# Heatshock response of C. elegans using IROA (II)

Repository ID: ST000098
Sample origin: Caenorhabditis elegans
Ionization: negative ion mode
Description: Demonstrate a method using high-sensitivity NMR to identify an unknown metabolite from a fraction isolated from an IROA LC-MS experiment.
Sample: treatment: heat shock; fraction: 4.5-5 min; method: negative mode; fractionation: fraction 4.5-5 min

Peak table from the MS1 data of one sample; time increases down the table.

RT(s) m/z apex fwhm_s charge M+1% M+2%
185 138.0386 6.9e5 6 1 9 -
187 158.9780 8.3e5 142 1 13 16
189 174.9555 1.3e7 170 1 4 1
189 89.0246 1.3e6 11 - - -
189 310.9299 9.6e5 45 1 6 -
189 146.9607 7.5e5 105 - - -
190 248.9595 8.7e5 45 - - -
194 151.0256 2.4e6 6 - - -
194 156.0424 2.1e6 5 - - -
198 89.0246 1.3e6 11 - - -
203 88.9882 1.8e6 11 - - -
213 91.0039 8.1e6 5 - - -
213 235.9252 1.2e6 121 - - -
213 146.9607 7.1e5 44 - - -
215 88.9882 1.7e6 10 - - -
216 89.0246 1.4e6 12 - - -
219 180.9727 2.5e6 66 1 4 -
221 103.0404 8.2e5 11 1 8 -
223 128.9746 7.4e5 124 - - -
225 313.0974 8.1e5 4 - - -
228 335.0598 2.8e6 3 - - -
228 345.0934 2.1e6 3 - - -
228 292.1170 2.0e6 4 - - -
228 282.0833 1.8e6 4 - - -
228 336.0637 1.5e6 3 - - -
228 291.1136 1.3e6 4 - - -
228 102.9760 9.8e5 5 - - -
229 391.1011 8.8e5 5 - - -
229 390.0979 8.5e5 5 - - -
230 186.0721 2.0e7 4 - - -
230 185.0688 8.1e6 4 - - -
230 181.0555 6.7e6 4 1 17 -
230 325.1064 5.2e6 5 - - -
230 129.0190 3.8e6 4 - - -
230 326.1098 2.7e6 5 - - -
230 254.0594 2.0e6 4 - - -
230 219.0767 2.0e6 5 - - -
230 230.1135 1.6e6 5 - - -
230 184.0655 1.5e6 4 - - -
230 378.0583 1.2e6 5 - - -
230 379.0616 8.7e5 3 - - -
230 249.0425 7.5e5 4 - - -
231 180.0522 2.0e7 4 - - -
231 248.0392 2.1e6 4 - - -
231 182.0454 1.2e6 5 - - -
232 309.1116 6.1e6 5 - - -
232 310.1149 3.1e6 5 1 28 -
232 320.1483 1.2e6 5 - - -
232 319.1450 1.1e6 5 - - -
235 341.0631 3.2e6 5 - - -
235 352.0999 2.7e6 5 - - -
235 351.0966 2.5e6 5 - - -
235 342.0664 1.8e6 5 1 27 -
235 176.8428 1.5e6 14 - - -
235 350.0933 1.4e6 3 - - -
235 178.8424 1.1e6 24 - - -
235 180.8397 8.8e5 14 - - -
235 349.0899 7.7e5 3 - - -
237 390.0986 7.1e5 4 - - -
238 131.0346 5.1e6 5 1 11 -
238 136.0513 2.0e6 5 - - -
238 378.0582 9.8e5 5 - - -
238 120.0564 7.8e5 5 - - -
239 157.0708 1.8e6 4 - - -
239 151.0508 1.7e6 5 - - -
239 115.0398 1.1e6 6 1 16 -
241 147.0658 1.2e6 11 - - -
242 365.1341 8.3e5 4 - - -
243 341.0833 6.7e6 5 - - -
243 144.0662 6.1e6 5 - - -
243 342.0868 3.6e6 5 - - -
243 341.0634 2.7e6 5 - - -
243 352.1001 2.2e6 5 - - -
243 351.0967 2.1e6 5 - - -
243 145.0695 1.8e6 3 - - -
243 150.0862 1.6e6 5 - - -
243 342.0667 1.5e6 5 1 23 -
243 352.1201 1.5e6 5 - - -
243 149.0829 1.3e6 3 - - -
243 351.1168 1.3e6 5 - - -
243 350.0933 1.2e6 5 - - -
243 147.0762 7.2e5 3 - - -
243 148.0796 7.2e5 3 - - -
243 349.0900 6.9e5 5 - - -
244 112.9856 1.6e7 81 - - -
244 241.0885 4.2e6 5 - - -
244 232.0582 4.1e6 5 - - -
244 193.0273 3.8e6 5 - - -
244 190.0174 2.6e6 5 - - -
244 240.0852 2.0e6 5 - - -
244 187.0606 1.8e6 3 - - -
244 117.0555 1.4e6 5 1 12 -
244 192.0240 1.4e6 5 - - -
244 196.0373 1.1e6 5 - - -
244 191.0204 1.1e6 5 - - -
244 175.0606 8.6e5 5 - - -
244 161.0810 7.8e5 5 - - -
245 164.0712 4.7e7 3 - - -
245 173.1012 4.5e7 3 - - -
245 172.0980 2.3e7 3 - - -
245 165.0744 2.1e7 3 - - -
245 171.0947 5.5e6 3 - - -
245 166.0778 4.8e6 3 - - -
245 294.0286 1.7e6 5 - - -
245 233.0616 1.7e6 5 - - -
245 303.0587 1.6e6 5 - - -
245 668.1883 1.4e6 4 1 62 -
245 126.9046 1.2e6 7 - - -
245 667.1849 1.2e6 4 - - -
245 167.0812 1.1e6 5 - - -
245 170.0914 1.0e6 3 - - -
245 689.2584 1.0e6 4 - - -
245 688.2552 9.9e5 4 - - -
245 302.0554 8.8e5 5 - - -
245 189.0763 8.2e5 5 - - -
245 687.2518 8.1e5 4 - - -
245 295.0319 7.9e5 5 - - -
245 102.9760 7.8e5 5 - - -
245 147.0447 7.3e5 3 - - -
247 159.0658 2.8e6 6 1 16 -
247 259.0953 1.4e6 4 1 26 -
247 249.0620 1.2e6 4 - - -
248 382.0992 1.1e6 3 - - -
248 165.0317 6.8e5 3 - - -
249 91.0039 8.7e6 11 - - -
249 352.0427 1.6e6 5 - - -
249 353.0461 9.2e5 5 - - -
249 363.0797 8.3e5 5 - - -
249 362.0763 7.9e5 5 - - -
249 161.0450 7.1e5 5 - - -
250 379.0423 3.5e6 5 - - -
250 391.0826 2.4e6 5 - - -
250 392.0859 2.3e6 5 - - -
250 380.0456 2.3e6 5 1 35 -
250 390.0792 1.5e6 5 - - -
250 389.0759 8.0e5 3 - - -
252 218.1027 8.0e7 4 - - -
252 227.1327 5.6e7 4 - - -
252 226.1294 4.0e7 4 - - -
252 219.1060 3.4e7 4 1 25 15
252 225.1261 1.7e7 4 - - -
252 446.2427 1.1e7 4 1 43 -
252 91.0039 1.0e7 9 - - -
252 224.1228 1.0e7 4 - - -
252 445.2394 7.1e6 4 - - -
252 223.1195 6.4e6 4 - - -
252 437.2126 5.8e6 4 - - -
252 438.2160 5.1e6 4 - - -
252 286.0899 4.6e6 4 - - -
252 222.1161 4.4e6 4 - - -
252 454.2697 4.1e6 4 - - -
252 295.1199 3.3e6 4 - - -
252 444.2361 3.1e6 4 - - -
252 453.2663 3.1e6 4 - - -
252 294.1167 2.3e6 4 - - -
252 287.0933 2.1e6 4 - - -
252 293.1134 1.0e6 6 - - -
254 131.0346 5.5e6 5 1 10 -
254 187.0064 3.2e6 4 - - -
254 190.9279 1.9e6 27 - - -
254 146.9382 1.4e6 27 1 3 -
256 441.1579 3.4e6 4 - - -
256 442.1614 3.1e6 4 - - -
256 426.1076 3.0e6 4 - - -
256 427.1111 2.9e6 5 1 42 -
256 440.1546 2.2e6 4 - - -
256 156.0662 1.5e6 7 - - -
256 244.1380 1.3e6 4 - - -
256 235.1080 1.3e6 4 - - -
256 439.1513 1.2e6 4 - - -
256 459.1155 1.1e6 4 - - -
256 158.0728 1.0e6 7 - - -
256 460.1186 9.0e5 4 - - -
256 236.1113 8.0e5 4 - - -
256 438.1479 7.8e5 4 - - -
258 117.0555 9.7e6 5 1 7 -
258 185.0424 1.5e6 4 - - -
258 191.0919 1.1e6 11 1 10 -
258 203.0013 8.9e5 5 - - -
258 122.0721 8.8e5 5 - - -
259 378.0583 7.6e6 4 - - -
259 379.0617 5.0e6 4 1 33 9
259 390.0985 4.9e6 5 - - -
259 391.1019 4.7e6 4 - - -
259 175.0606 4.0e6 5 - - -
259 389.0953 3.0e6 4 - - -
259 233.1022 2.9e6 5 - - -
259 388.0920 1.6e6 4 - - -
259 189.0763 1.5e6 7 - - -
259 234.1055 1.3e6 5 - - -
259 242.1324 1.2e6 5 - - -
259 243.1353 1.0e6 7 - - -
259 208.0608 9.6e5 4 - - -
259 241.1291 8.5e5 5 - - -
259 176.8427 8.5e5 20 - - -
259 387.0888 6.9e5 4 - - -
259 446.0455 6.9e5 4 - - -
260 327.1203 3.8e6 4 - - -
260 338.1573 2.2e6 4 - - -
260 328.1237 2.1e6 4 1 30 -
